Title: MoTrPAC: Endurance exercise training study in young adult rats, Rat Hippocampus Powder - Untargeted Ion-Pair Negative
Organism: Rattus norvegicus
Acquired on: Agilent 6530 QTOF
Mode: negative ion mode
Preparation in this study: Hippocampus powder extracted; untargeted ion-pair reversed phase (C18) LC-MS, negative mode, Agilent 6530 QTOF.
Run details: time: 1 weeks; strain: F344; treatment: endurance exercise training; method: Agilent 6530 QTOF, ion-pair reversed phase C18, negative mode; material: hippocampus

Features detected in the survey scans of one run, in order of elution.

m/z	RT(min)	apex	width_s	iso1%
634.992	6.74	3.3e3	6	-
1091.002	6.74	3.3e3	5	102
724.996	6.74	3.2e3	6	-
1022.983	6.74	3.1e3	7	-
918.992	6.74	3.0e3	7	31
1119.001	6.74	2.5e3	7	-
844.956	6.74	2.2e3	7	-
1044.967	6.74	2.1e3	9	-
866.941	6.74	2.0e3	4	-
768.961	6.74	1.4e3	8	-
440.991	6.74	1.4e3	6	-
300.051	6.74	1.3e3	8	-
437.057	6.74	1.2e3	7	-
1142.942	6.74	1.2e3	7	-
754.952	6.74	1.1e3	7	-
666.057	6.74	1.1e3	8	-
742.969	6.74	1.1e3	8	-
1108.983	6.74	1.1e3	5	-
1128.949	6.74	1.0e3	6	-
350.977	6.74	9.9e2	8	-
592.940	6.74	9.8e2	6	-
560.951	6.74	9.6e2	7	-
1112.985	6.76	3.2e3	7	26
940.974	6.76	2.7e3	7	29
752.996	6.76	2.6e3	8	-
386.986	6.76	2.0e3	9	-
948.947	6.76	1.5e3	8	-
492.982	6.76	1.5e3	8	-
678.955	6.76	1.3e3	7	-
672.941	6.76	1.2e3	8	-
1140.987	6.76	1.2e3	6	-
1056.921	6.76	1.1e3	4	-
942.944	6.76	1.0e3	6	-
1066.949	6.76	9.8e2	6	-
764.947	6.76	9.2e2	7	-
946.989	6.77	2.0e3	7	-
570.281	6.77	1.5e3	7	-
1028.994	6.77	1.4e3	10	41
672.183	6.77	1.3e3	8	-
485.013	6.79	1.5e3	7	-
507.001	6.79	1.0e3	7	-
1038.094	6.81	2.4e3	4	91
710.033	6.81	2.3e3	4	-
620.031	6.81	2.1e3	5	-
346.296	6.81	1.0e3	15	-
1017.117	6.82	4.2e3	4	62
760.101	6.82	4.2e3	4	-
844.100	6.82	4.2e3	4	-
995.135	6.82	3.9e3	4	64
1099.126	6.82	3.6e3	4	55
851.120	6.82	3.5e3	4	-
688.051	6.82	3.4e3	4	-
1173.161	6.82	3.4e3	4	-
1121.108	6.82	3.3e3	3	-
1195.144	6.82	3.3e3	3	71
792.042	6.82	3.1e3	4	-
588.087	6.82	2.8e3	4	-
921.098	6.82	2.4e3	5	-
1190.135	6.82	2.4e3	4	-
949.095	6.82	2.2e3	4	-
965.063	6.82	1.9e3	6	-
943.080	6.82	1.8e3	5	-
1189.130	6.82	1.7e3	4	-
1035.086	6.82	1.6e3	6	-
1025.118	6.82	1.6e3	4	-
864.076	6.82	1.1e3	4	-
842.095	6.82	9.7e2	7	-
103.040	6.82	9.5e2	13	-
1170.162	6.84	3.8e3	7	-
895.170	6.84	3.4e3	6	47
1130.205	6.84	3.3e3	6	53
1172.161	6.84	2.1e3	8	-
679.105	6.84	2.1e3	7	-
691.063	6.84	2.0e3	9	-
1192.143	6.84	1.8e3	8	-
1180.183	6.84	1.7e3	4	-
843.090	6.84	1.5e3	8	-
771.066	6.84	1.5e3	5	-
508.101	6.84	1.2e3	13	-
448.018	6.84	1.1e3	4	-
410.062	6.84	1.1e3	17	-
1085.703	6.84	1.0e3	6	-
1037.084	6.84	9.4e2	4	-
749.087	6.86	4.0e3	11	33
406.002	6.86	3.6e3	12	-
1170.781	6.86	2.9e3	6	121
905.131	6.86	2.9e3	7	-
1114.239	6.86	2.7e3	7	-
1182.273	6.86	2.2e3	6	147
1093.258	6.86	1.9e3	4	-
1066.224	6.86	1.7e3	6	-
325.991	6.86	1.7e3	13	-
1096.192	6.86	1.5e3	8	-
1104.244	6.86	1.4e3	6	-
739.043	6.86	1.4e3	6	-
731.115	6.86	1.1e3	10	-
498.103	6.87	3.8e3	7	33
755.100	6.87	3.8e3	15	-
1159.791	6.87	3.5e3	6	106
1084.774	6.87	2.9e3	5	91
1103.745	6.87	2.4e3	6	-
143.046	6.87	2.3e3	9	-
288.066	6.87	2.3e3	8	-
666.076	6.87	1.9e3	9	-
1097.123	6.87	1.3e3	11	-
735.052	6.87	1.3e3	7	-
1179.266	6.87	1.2e3	5	-
1073.784	6.89	3.3e3	5	82
1037.197	6.89	3.2e3	11	51
1040.201	6.89	2.7e3	8	59
191.021	6.89	2.6e3	7	-
1122.770	6.89	2.5e3	4	76
667.080	6.89	1.7e3	12	-
920.245	6.89	1.5e3	4	-
1056.170	6.89	1.4e3	10	-
520.096	6.89	1.3e3	7	-
495.083	6.89	1.2e3	5	-
1115.736	6.89	1.0e3	5	160
693.058	6.89	9.7e2	16	-
1133.765	6.91	2.0e3	7	111
741.041	6.91	1.7e3	8	-
129.022	6.91	1.7e3	5	-
128.036	6.91	1.6e3	10	-
1189.759	6.91	1.5e3	7	110
1142.261	6.91	1.2e3	5	-
941.129	6.92	3.9e3	8	39
476.076	6.92	3.9e3	12	-
1092.168	6.92	3.1e3	8	57
730.111	6.92	2.6e3	14	-
1070.180	6.92	2.2e3	8	48
667.131	6.92	1.6e3	11	-
407.004	6.92	1.4e3	11	-
1135.112	6.92	1.0e3	10	-
427.036	6.92	1.0e3	7	-
806.054	6.92	9.4e2	10	-
957.094	6.94	2.0e3	10	-
963.110	6.94	2.0e3	8	-
595.203	6.94	1.8e3	6	-
1188.194	6.94	1.8e3	6	76
875.090	6.94	1.7e3	6	-
979.083	6.94	1.6e3	8	-
324.087	6.94	1.6e3	14	-
1175.183	6.94	1.6e3	8	-
1136.123	6.94	1.5e3	6	-
935.115	6.94	1.5e3	5	-
300.049	6.94	1.4e3	9	-
1120.159	6.94	1.3e3	7	-
1133.120	6.94	1.2e3	7	-
740.036	6.94	1.2e3	10	-
498.057	6.94	1.1e3	11	-
473.987	6.94	1.1e3	6	-
650.017	6.94	9.3e2	9	-
867.092	6.96	4.2e3	9	36
686.019	6.96	3.9e3	9	-
552.043	6.96	3.6e3	9	-
936.195	6.96	2.1e3	10	45
634.046	6.96	2.0e3	10	-
1114.150	6.96	2.0e3	7	-
1059.178	6.96	1.8e3	9	59
629.114	6.96	1.8e3	8	-
680.000	6.96	1.7e3	8	-
1075.106	6.96	1.7e3	8	-
803.056	6.96	1.6e3	11	-
937.029	6.96	1.6e3	8	58
695.088	6.96	1.6e3	8	-
1009.066	6.96	1.5e3	8	-
861.076	6.96	1.3e3	12	-
1143.036	6.96	1.2e3	4	-
316.098	6.96	1.2e3	5	-
805.144	6.96	1.2e3	10	-
1110.135	6.96	1.1e3	9	-
1061.089	6.96	9.9e2	7	-
1091.078	6.96	9.7e2	7	-
568.010	6.97	4.1e3	9	-
903.092	6.97	4.1e3	9	43
897.074	6.97	4.0e3	7	30
1098.181	6.97	3.8e3	9	52
612.064	6.97	3.4e3	9	-
1015.086	6.97	3.1e3	7	38
589.992	6.97	3.0e3	11	-
785.083	6.97	2.9e3	10	42
746.039	6.97	2.0e3	9	-
448.112	6.97	1.8e3	6	-
1129.028	6.97	1.5e3	7	-
361.995	6.97	1.3e3	12	-
1165.026	6.97	1.2e3	9	-
530.076	6.97	1.0e3	14	-
864.078	6.97	9.3e2	7	-
456.017	6.99	3.3e3	10	-
446.097	6.99	3.3e3	8	-
1001.068	6.99	3.2e3	7	-
538.025	6.99	2.6e3	11	-
791.099	6.99	2.3e3	9	55
672.002	6.99	2.3e3	9	-
288.120	6.99	2.1e3	7	-
753.180	6.99	2.1e3	9	-
919.056	6.99	2.0e3	6	-
819.994	6.99	2.0e3	9	-
813.974	6.99	1.9e3	6	-
865.160	6.99	1.9e3	6	-
1031.053	6.99	1.9e3	7	-
701.986	6.99	1.8e3	8	-
1132.118	6.99	1.7e3	9	-
222.979	6.99	1.7e3	5	-
889.076	6.99	1.6e3	11	-
883.058	6.99	1.5e3	10	-
378.933	6.99	1.4e3	7	-
1149.067	6.99	1.3e3	5	62
880.014	6.99	1.3e3	7	-
768.023	6.99	1.3e3	5	-
618.186	6.99	1.2e3	5	-
807.064	6.99	1.2e3	7	-
752.093	6.99	1.1e3	15	-
356.952	6.99	1.1e3	5	-
135.031	6.99	1.1e3	27	-
607.963	6.99	1.0e3	12	-
478.000	6.99	1.0e3	7	-
665.983	6.99	9.5e2	9	-
110.986	7.01	3.0e3	11	-
560.007	7.01	2.5e3	8	-
708.010	7.01	1.8e3	5	-
805.979	7.01	1.7e3	8	-
596.013	7.01	1.7e3	7	-
1037.070	7.01	1.6e3	7	-
1135.042	7.01	1.6e3	5	-
178.885	7.01	1.6e3	27	-
1053.032	7.01	1.4e3	6	-
1113.059	7.01	1.3e3	9	-
925.074	7.01	1.2e3	6	-
723.966	7.01	1.2e3	8	-
1072.993	7.01	1.1e3	5	-
1171.044	7.01	1.1e3	7	-
947.948	7.01	1.1e3	6	-
719.955	7.01	9.9e2	5	-
933.938	7.01	9.1e2	6	-
229.012	7.02	3.4e3	7	-
558.078	7.02	3.3e3	8	28
1051.948	7.02	2.6e3	20	-
708.001	7.02	2.3e3	6	-
982.020	7.02	1.7e3	81	-
96.970	7.02	1.7e3	25	-
486.047	7.02	1.3e3	18	-
693.981	7.02	1.3e3	8	-
341.003	7.02	1.3e3	9	-
887.142	7.02	1.2e3	5	-
1151.006	7.02	1.1e3	5	-
841.976	7.02	1.1e3	9	-
1067.908	7.02	1.1e3	4	-
448.017	7.02	9.9e2	7	-
350.041	7.02	9.4e2	7	-
857.944	7.02	9.4e2	4	-
550.112	7.04	2.8e3	6	-
692.055	7.04	1.6e3	8	-
957.971	7.04	1.3e3	17	-
1032.986	7.04	1.3e3	6	80
496.961	7.04	1.0e3	6	-
826.028	7.04	1.0e3	5	-
210.910	7.06	2.5e3	15	-
484.016	7.06	9.7e2	7	-
975.957	7.06	9.4e2	7	-
572.095	7.07	1.5e3	5	-
956.973	7.09	9.7e2	13	-
611.144	7.11	1.4e3	43	-
498.982	7.11	1.1e3	5	-
347.102	7.12	1.6e3	5	-
672.261	7.12	1.2e3	7	-
1010.211	7.14	2.8e3	7	47
991.168	7.14	1.6e3	5	-
930.054	7.14	1.6e3	6	-
928.115	7.14	1.5e3	16	51
916.037	7.14	1.4e3	12	-
1086.135	7.14	1.3e3	13	-
178.019	7.14	1.2e3	5	-
1042.057	7.14	1.0e3	8	-
328.937	7.16	2.9e3	7	-
652.045	7.16	2.2e3	6	-
818.057	7.16	2.1e3	10	-
908.072	7.16	1.9e3	5	-
914.102	7.16	1.9e3	9	-
894.050	7.16	1.8e3	11	-
856.100	7.16	1.6e3	12	-
270.931	7.16	1.5e3	11	-
1131.238	7.16	1.5e3	5	-
576.030	7.17	3.4e3	10	27
820.091	7.17	2.0e3	11	-
700.075	7.17	1.9e3	10	-
1016.638	7.17	1.6e3	7	-
812.040	7.17	1.3e3	8	-
699.082	7.17	1.3e3	8	-
864.119	7.17	9.9e2	9	-
468.129	7.19	2.1e3	9	-
612.068	7.19	2.0e3	8	-
982.151	7.19	1.9e3	12	-
319.044	7.19	1.2e3	8	-
955.616	7.19	1.1e3	6	-
943.622	7.19	9.3e2	8	-
1012.630	7.21	3.8e3	8	74
601.079	7.21	2.9e3	8	-
831.135	7.21	1.2e3	10	-
1023.621	7.21	1.2e3	8	-
880.034	7.21	1.1e3	17	82
730.086	7.21	9.1e2	11	-
954.616	7.22	2.5e3	9	86
1064.626	7.22	1.9e3	10	91
578.027	7.22	1.8e3	11	-
603.049	7.22	1.7e3	10	-
408.009	7.22	1.1e3	6	-
902.090	7.22	1.0e3	11	-
696.009	7.22	9.7e2	9	-
674.336	7.22	9.2e2	7	-
638.024	7.24	3.9e3	11	-
952.134	7.24	1.9e3	5	-
196.028	7.24	1.8e3	9	-
798.027	7.24	1.4e3	6	-
951.606	7.24	1.4e3	7	-
962.597	7.24	1.3e3	7	-
718.020	7.24	1.2e3	7	-
809.153	7.24	1.1e3	10	-
1075.616	7.24	1.1e3	8	-
788.125	7.24	1.0e3	8	-
778.044	7.24	9.9e2	10	-
983.157	7.24	9.8e2	6	-
1034.618	7.24	9.5e2	7	-
612.570	7.24	9.4e2	7	-
800.024	7.24	9.1e2	14	-
726.041	7.26	2.4e3	12	35
802.022	7.26	1.9e3	12	-
766.087	7.26	1.9e3	10	34
826.107	7.26	1.5e3	12	-
842.072	7.26	1.2e3	8	-
655.994	7.26	1.2e3	11	-
804.044	7.27	1.7e3	13	-
1155.177	7.27	1.4e3	5	-
1177.154	7.27	1.3e3	6	82
346.296	7.27	1.1e3	42	-
829.083	7.27	9.4e2	9	-
660.006	7.27	9.3e2	11	-
259.023	7.29	3.3e3	8	-
61.989	7.29	3.3e3	9	-
508.108	7.29	1.7e3	8	-
1041.066	7.29	1.5e3	5	-
1040.039	7.29	1.3e3	55	-
823.629	7.29	1.1e3	5	-
1083.121	7.29	9.6e2	14	-
1023.100	7.31	2.8e3	7	49
1105.109	7.31	2.2e3	8	43
960.078	7.31	1.4e3	7	-
629.128	7.31	1.3e3	8	-
358.946	7.31	1.0e3	16	-
1141.109	7.31	9.9e2	16	-
1029.115	7.32	3.1e3	8	43
604.056	7.32	3.0e3	9	26
519.052	7.32	2.3e3	6	-
1127.095	7.32	2.2e3	8	58
966.092	7.32	1.9e3	6	-
508.033	7.32	1.7e3	10	-
566.104	7.32	1.5e3	5	-
1051.100	7.32	1.3e3	6	-
404.050	7.34	1.5e3	6	-
1064.071	7.34	1.3e3	8	-
407.023	7.34	1.0e3	10	-
121.944	7.34	1.0e3	8	-
502.015	7.36	1.9e3	12	-
520.993	7.36	1.2e3	13	-
1062.018	7.36	1.0e3	47	-
173.009	7.36	9.4e2	7	-
626.031	7.36	9.3e2	8	-
480.984	7.37	1.5e3	11	-
381.009	7.37	1.2e3	15	-
667.079	7.39	2.0e3	9	-
498.981	7.39	1.3e3	8	-
387.026	7.39	1.3e3	4	-
662.987	7.39	1.0e3	11	-
426.029	7.41	1.4e3	11	-
598.955	7.41	1.1e3	16	-
463.011	7.42	2.0e3	9	-
100.934	7.42	9.6e2	31	-
116.929	7.44	3.9e3	39	-
119.947	7.44	2.2e3	11	-
700.118	7.44	1.5e3	8	-
580.988	7.44	1.4e3	26	-
511.021	7.44	1.4e3	9	-
541.046	7.46	9.3e2	8	-
722.098	7.46	9.2e2	7	-
497.004	7.47	1.6e3	15	-
552.064	7.47	1.5e3	11	-
229.011	7.49	2.5e3	11	-
490.986	7.49	1.5e3	19	-
574.043	7.49	1.4e3	7	-
600.978	7.49	1.3e3	7	-
628.990	7.49	1.2e3	15	-
1024.008	7.51	2.3e3	7	33
103.004	7.51	2.3e3	6	-
187.982	7.51	2.2e3	9	-
502.992	7.51	1.3e3	8	-
437.004	7.51	9.6e2	6	-
281.081	7.52	1.7e3	8	-
1037.934	7.52	1.7e3	30	-
606.996	7.52	1.4e3	13	-
572.988	7.52	1.4e3	16	-
